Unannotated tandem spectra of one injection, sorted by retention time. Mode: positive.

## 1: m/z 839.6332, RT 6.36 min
60.082	4
184.074	100
184.169	3
184.197	4
184.236	4
185.076	13
335.154	2
347.121	3
430.812	3
467.993	3
468.703	2
472.240	3
474.953	3
492.765	4
520.022	2
544.639	3
591.127	2
611.665	7
660.286	3
666.321	3
743.869	3
839.640	29

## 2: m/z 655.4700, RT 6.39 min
71.085	48
121.099	30
123.082	17
153.178	19
161.824	14
169.877	14
171.870	18
254.206	33
304.679	18
311.850	15
337.132	24
413.697	16
426.744	15
432.375	15
442.686	19
493.130	16
494.732	18
590.571	56
590.667	27
607.666	15
644.937	14
655.470	100

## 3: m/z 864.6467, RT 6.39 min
54.964	3
100.123	3
104.938	3
110.036	3
184.072	100
186.784	3
214.964	3
221.230	4
248.981	3
254.251	3
293.858	3
317.987	7
338.930	3
348.396	3
382.236	3
398.241	4
415.732	4
578.376	3
625.782	3
674.130	3
708.792	3
714.923	3

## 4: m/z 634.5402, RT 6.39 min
54.925	9
79.064	6
89.056	18
89.099	8
100.956	13
203.170	12
239.236	9
239.265	8
245.242	6
263.131	20
263.210	6
269.226	28
285.344	7
287.229	8
304.912	17
308.359	12
313.272	100
316.202	9
361.273	32
503.409	7
518.509	6
536.677	6

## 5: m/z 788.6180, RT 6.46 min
59.074	4
71.073	6
71.086	5
104.104	10
104.137	3
184.070	100
184.139	5
184.184	4
185.076	11
233.116	4
302.977	3
328.887	5
375.305	3
399.161	4
401.463	4
486.261	3
506.032	4
514.130	3
709.682	3
746.506	10
770.503	3
788.625	29

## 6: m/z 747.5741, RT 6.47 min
44.048	5
97.096	3
111.075	4
118.934	3
184.072	3
185.097	3
265.243	4
310.313	3
321.273	3
335.230	4
338.747	2
339.281	7
427.492	2
605.485	3
605.538	11
605.600	4
606.552	100
606.720	3
607.543	16
662.296	2
667.472	2
724.370	2

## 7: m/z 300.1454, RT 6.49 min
45.040	20
70.022	21
77.040	33
81.066	37
92.055	15
106.063	100
106.117	16
108.973	61
122.112	12
123.081	19
131.885	12
145.915	24
147.031	24
147.076	12
149.047	18
150.038	23
206.937	16
212.075	12
237.196	12
245.937	11
300.142	73

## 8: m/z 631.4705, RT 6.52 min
118.986	54
135.119	100
168.815	54
169.944	50
215.932	54
277.873	50
284.123	55
299.776	52
306.977	66
314.259	50
321.324	50
329.708	50
371.819	50
411.163	53
416.131	55
425.007	50
471.267	54
510.107	50
542.348	50
590.416	50
603.821	61
623.658	50

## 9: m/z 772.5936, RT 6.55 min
111.100	6
133.089	4
184.071	100
184.166	3
184.197	3
195.130	3
248.258	4
264.284	3
353.055	3
374.039	4
399.085	3
409.386	2
450.934	3
481.965	3
498.857	3
520.120	2
521.786	3
574.576	3
631.559	61
632.598	5
723.195	3
772.599	16

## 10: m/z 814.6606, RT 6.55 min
45.920	5
60.078	8
61.008	11
61.036	6
88.109	5
105.919	6
184.071	100
184.157	5
185.075	10
185.831	12
270.918	5
343.321	5
415.874	5
472.480	7
524.676	5
549.421	5
560.655	5
657.456	6
662.503	5
725.480	13
728.286	6
814.659	38

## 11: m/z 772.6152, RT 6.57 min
76.042	3
86.096	9
184.070	100
184.198	2
184.876	3
226.034	2
319.280	2
446.534	2
467.211	2
532.388	2
572.560	2
594.958	4
631.565	26
689.806	3
770.282	2
772.617	35

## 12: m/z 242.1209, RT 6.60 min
41.010	5
51.021	10
62.992	4
65.038	14
88.028	4
93.056	8
106.063	100
134.070	5
148.016	5
150.037	7
210.931	3

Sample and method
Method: Q-TOF LC-MS/MS positive mode
Run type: pooled QC
Title: Metabolomics Workbench ST000331 - GNPS - Effects of Zinc on GI tract metabolites (Part 2: Prostate)
Tags: Metabolomics Workbench, ST000331, Metabolomics
Repository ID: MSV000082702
